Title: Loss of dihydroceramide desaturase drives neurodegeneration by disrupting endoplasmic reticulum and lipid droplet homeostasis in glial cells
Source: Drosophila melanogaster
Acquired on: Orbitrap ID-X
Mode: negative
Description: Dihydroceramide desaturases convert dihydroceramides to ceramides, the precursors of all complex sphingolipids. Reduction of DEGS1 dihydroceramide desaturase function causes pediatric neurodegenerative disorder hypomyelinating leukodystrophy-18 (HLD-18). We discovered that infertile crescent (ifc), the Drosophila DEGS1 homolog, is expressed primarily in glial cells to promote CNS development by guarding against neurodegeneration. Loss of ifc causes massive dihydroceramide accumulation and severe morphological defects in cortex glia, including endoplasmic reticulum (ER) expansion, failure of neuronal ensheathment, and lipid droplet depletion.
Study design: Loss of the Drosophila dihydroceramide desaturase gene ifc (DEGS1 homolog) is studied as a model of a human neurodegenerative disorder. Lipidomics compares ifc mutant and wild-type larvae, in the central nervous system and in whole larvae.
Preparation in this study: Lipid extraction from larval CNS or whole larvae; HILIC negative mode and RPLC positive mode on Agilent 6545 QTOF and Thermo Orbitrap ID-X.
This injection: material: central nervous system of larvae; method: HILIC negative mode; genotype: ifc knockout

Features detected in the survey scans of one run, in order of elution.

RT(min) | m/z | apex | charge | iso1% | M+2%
12.33 | 324.885 | 1.3e4 | - | - | -
12.33 | 204.971 | 1.3e4 | - | - | -
12.33 | 559.816 | 8.2e3 | - | - | -
12.33 | 536.816 | 7.8e3 | - | - | -
12.33 | 399.885 | 7.7e3 | - | - | -
12.33 | 295.405 | 5.9e3 | - | - | -
12.33 | 78.959 | 4.8e3 | - | - | -
12.33 | 309.951 | 4.0e3 | - | - | -
12.33 | 627.789 | 3.7e3 | - | - | -
12.33 | 416.901 | 3.6e3 | - | - | -
12.33 | 129.019 | 2.6e3 | - | - | -
12.33 | 145.983 | 2.4e3 | - | - | -
12.33 | 118.952 | 2.3e3 | - | - | -
12.33 | 489.853 | 2.3e3 | - | - | -
12.33 | 136.077 | 2.0e3 | - | - | -
12.36 | 138.941 | 1.3e4 | - | - | -
12.36 | 184.965 | 1.2e4 | 1 | 17 | -
12.36 | 173.495 | 1.2e4 | - | - | -
12.36 | 178.934 | 1.0e4 | - | - | -
12.36 | 408.856 | 9.6e3 | - | - | -
12.36 | 456.835 | 8.3e3 | - | - | -
12.36 | 375.869 | 7.1e3 | - | - | -
12.36 | 116.072 | 5.5e3 | - | - | -
12.36 | 76.970 | 4.7e3 | - | - | -
12.36 | 628.771 | 4.6e3 | - | - | -
12.36 | 124.040 | 3.5e3 | - | - | -
12.36 | 194.869 | 3.5e3 | - | - | -
12.36 | 500.826 | 3.1e3 | - | - | -
12.36 | 115.040 | 2.8e3 | - | - | -
12.36 | 312.876 | 2.8e3 | - | - | -
12.36 | 562.797 | 2.6e3 | - | - | -
12.39 | 166.953 | 2.5e4 | - | - | -
12.39 | 355.872 | 1.1e4 | - | - | -
12.39 | 456.836 | 1.0e4 | - | - | -
12.39 | 522.808 | 7.9e3 | - | - | -
12.39 | 284.899 | 6.6e3 | - | - | -
12.39 | 204.910 | 6.5e3 | - | - | -
12.39 | 562.801 | 5.5e3 | - | - | -
12.39 | 114.019 | 3.9e3 | - | - | -
12.39 | 72.969 | 3.8e3 | - | - | -
12.39 | 90.971 | 3.1e3 | - | - | -
12.39 | 162.067 | 2.0e3 | - | - | -
12.42 | 416.843 | 2.2e4 | - | - | -
12.42 | 107.934 | 6.2e3 | - | - | -
12.42 | 288.896 | 5.9e3 | - | - | -
12.42 | 118.957 | 4.8e3 | - | - | -
12.42 | 206.911 | 4.4e3 | - | - | -
12.42 | 628.773 | 4.3e3 | - | - | -
12.42 | 114.056 | 4.0e3 | - | - | -
12.42 | 120.057 | 3.8e3 | - | - | -
12.42 | 302.890 | 2.2e3 | - | - | -
12.45 | 178.934 | 1.9e4 | - | - | -
12.45 | 116.958 | 1.8e4 | - | - | -
12.45 | 182.928 | 1.2e4 | - | - | -
12.45 | 184.929 | 4.9e3 | - | - | -
12.45 | 246.904 | 4.3e3 | - | - | -
12.45 | 123.056 | 3.1e3 | - | - | -
12.45 | 380.852 | 2.5e3 | - | - | -
12.45 | 446.823 | 2.3e3 | - | - | -
12.45 | 244.932 | 2.1e3 | - | - | -
12.45 | 552.789 | 2.1e3 | - | - | -
12.48 | 260.880 | 5.6e3 | - | - | -
12.48 | 326.852 | 4.9e3 | - | - | -
12.48 | 366.844 | 4.1e3 | - | - | -
12.48 | 125.035 | 2.9e3 | - | - | -
12.48 | 85.029 | 2.8e3 | - | - | -
12.48 | 166.936 | 2.2e3 | - | - | -
12.51 | 123.902 | 1.4e4 | - | - | -
12.51 | 72.970 | 1.1e4 | - | - | -
12.51 | 220.887 | 7.1e3 | - | - | -
12.51 | 125.900 | 5.8e3 | - | - | -
12.51 | 95.980 | 4.6e3 | - | - | -
12.51 | 432.814 | 3.3e3 | - | - | -
12.54 | 93.000 | 7.7e3 | - | - | -
12.54 | 173.494 | 4.3e3 | - | - | -
12.54 | 100.040 | 3.6e3 | - | - | -
12.54 | 148.051 | 3.3e3 | - | - | -
12.54 | 198.905 | 3.1e3 | - | - | -
12.54 | 88.004 | 3.0e3 | - | - | -
12.54 | 162.031 | 2.9e3 | - | - | -
12.54 | 111.056 | 2.8e3 | - | - | -
12.57 | 160.947 | 1.1e4 | 1 | 14 | 45
12.57 | 94.993 | 5.5e3 | - | - | -
12.57 | 111.020 | 5.1e3 | - | - | -
12.57 | 136.051 | 3.9e3 | - | - | -
12.57 | 96.009 | 3.4e3 | - | - | -
12.57 | 432.817 | 2.5e3 | - | - | -
12.57 | 74.994 | 2.3e3 | - | - | -
12.60 | 97.041 | 2.6e4 | - | - | -
12.60 | 119.025 | 1.7e4 | 1 | 7 | -
12.60 | 212.913 | 1.4e4 | - | - | -
12.60 | 157.052 | 1.1e4 | 1 | 11 | 7
12.60 | 138.031 | 5.9e3 | - | - | -
12.60 | 274.887 | 5.1e3 | - | - | -
12.60 | 172.063 | 4.4e3 | - | - | -
12.60 | 130.041 | 4.0e3 | - | - | -
12.60 | 125.035 | 3.6e3 | - | - | -
12.60 | 158.036 | 2.8e3 | - | - | -
12.60 | 340.859 | 2.6e3 | - | - | -
12.60 | 132.057 | 2.4e3 | - | - | -
12.60 | 234.895 | 2.4e3 | - | - | -
12.60 | 214.833 | 2.4e3 | - | - | -
12.60 | 123.056 | 2.4e3 | - | - | -
12.64 | 114.936 | 7.0e3 | - | - | -
12.64 | 109.041 | 5.4e3 | - | - | -
12.64 | 107.025 | 5.2e3 | - | - | -
12.64 | 88.004 | 3.5e3 | - | - | -
12.64 | 380.851 | 2.9e3 | - | - | -
12.64 | 99.926 | 2.6e3 | - | - | -
12.64 | 105.046 | 2.5e3 | - | - | -
12.64 | 194.906 | 2.2e3 | - | - | -
12.64 | 127.897 | 2.1e3 | - | - | -
12.67 | 78.959 | 5.9e3 | - | - | -
12.67 | 124.040 | 3.9e3 | - | - | -
12.67 | 117.019 | 2.7e3 | - | - | -
12.67 | 129.056 | 2.6e3 | - | - | -
12.67 | 115.040 | 2.5e3 | - | - | -
12.67 | 143.035 | 2.4e3 | - | - | -
12.67 | 81.046 | 2.1e3 | - | - | -
12.67 | 117.046 | 2.0e3 | - | - | -
12.67 | 108.045 | 2.0e3 | - | - | -
12.70 | 94.013 | 4.1e3 | - | - | -
12.70 | 135.945 | 3.1e3 | - | - | -
12.70 | 164.072 | 3.0e3 | - | - | -
12.70 | 139.051 | 2.4e3 | - | - | -
12.70 | 454.822 | 2.3e3 | - | - | -
12.70 | 326.845 | 2.1e3 | - | - | -
12.70 | 283.259 | 2.1e3 | - | - | -
12.70 | 107.050 | 2.1e3 | - | - | -
12.73 | 93.009 | 2.6e4 | - | - | -
12.73 | 94.980 | 2.6e4 | - | - | -
12.73 | 68.014 | 1.5e4 | - | - | -
12.73 | 96.009 | 3.9e3 | - | - | -
12.73 | 102.020 | 3.7e3 | - | - | -
12.73 | 86.025 | 3.1e3 | - | - | -
12.73 | 142.041 | 2.8e3 | - | - | -
12.76 | 128.035 | 2.5e4 | - | - | -
12.76 | 112.985 | 2.4e4 | - | - | -
12.76 | 93.019 | 5.6e3 | - | - | -
12.76 | 128.034 | 4.5e3 | - | - | -
12.76 | 118.041 | 3.9e3 | - | - | -
12.76 | 88.004 | 3.8e3 | - | - | -
12.76 | 112.040 | 3.3e3 | - | - | -
12.76 | 108.020 | 3.1e3 | - | - | -
12.76 | 154.026 | 2.4e3 | - | - | -
12.80 | 130.041 | 4.4e3 | - | - | -
12.80 | 129.019 | 2.8e3 | - | - | -
12.83 | 116.025 | 4.6e3 | - | - | -
12.83 | 130.051 | 4.0e3 | - | - | -
12.83 | 127.051 | 3.3e3 | - | - | -
12.83 | 96.960 | 3.2e3 | - | - | -
12.83 | 103.015 | 3.2e3 | - | - | -
12.83 | 115.040 | 2.7e3 | - | - | -
12.83 | 460.831 | 2.6e3 | - | - | -
12.83 | 636.795 | 2.2e3 | - | - | -
12.86 | 416.867 | 6.5e3 | - | - | -
12.86 | 176.961 | 4.3e3 | - | - | -
12.86 | 125.036 | 3.7e3 | - | - | -
12.86 | 592.831 | 3.6e3 | - | - | -
12.86 | 76.970 | 3.6e3 | - | - | -
12.86 | 154.942 | 3.0e3 | - | - | -
12.86 | 153.030 | 2.8e3 | - | - | -
12.86 | 614.813 | 2.4e3 | - | - | -
12.86 | 157.949 | 2.3e3 | - | - | -
12.86 | 143.108 | 2.2e3 | - | - | -
12.86 | 164.046 | 2.1e3 | - | - | -
12.86 | 283.259 | 2.1e3 | - | - | -
12.86 | 94.001 | 2.1e3 | - | - | -
12.86 | 157.087 | 2.0e3 | - | - | -
12.89 | 136.040 | 4.0e3 | - | - | -
12.89 | 85.029 | 3.2e3 | - | - | -
12.89 | 94.030 | 3.1e3 | - | - | -
12.89 | 93.035 | 2.9e3 | - | - | -
12.89 | 139.051 | 2.5e3 | - | - | -
12.92 | 68.014 | 1.4e4 | - | - | -
12.92 | 99.019 | 7.9e3 | - | - | -
12.92 | 255.229 | 7.0e3 | - | - | -
12.92 | 118.051 | 5.1e3 | - | - | -
12.92 | 171.067 | 4.6e3 | - | - | -
12.92 | 157.123 | 4.6e3 | - | - | -
12.92 | 136.052 | 3.9e3 | - | - | -
12.92 | 158.950 | 3.3e3 | - | - | -
12.92 | 87.045 | 2.8e3 | - | - | -
12.92 | 146.025 | 2.4e3 | - | - | -
12.92 | 122.025 | 2.4e3 | - | - | -
12.92 | 115.051 | 2.4e3 | - | - | -
12.92 | 122.036 | 2.1e3 | - | - | -
12.92 | 199.170 | 2.1e3 | - | - | -
12.92 | 150.989 | 2.1e3 | - | - | -
12.96 | 83.025 | 2.6e4 | - | - | -
12.96 | 132.020 | 5.9e3 | - | - | -
12.96 | 112.052 | 5.4e3 | - | - | -
12.96 | 144.057 | 3.5e3 | - | - | -
12.96 | 111.056 | 3.5e3 | - | - | -
12.96 | 116.934 | 2.9e3 | - | - | -
12.96 | 154.026 | 2.1e3 | - | - | -
12.99 | 93.019 | 6.8e3 | - | - | -
12.99 | 125.900 | 4.7e3 | - | - | -
12.99 | 133.041 | 4.2e3 | - | - | -
12.99 | 102.056 | 4.1e3 | - | - | -
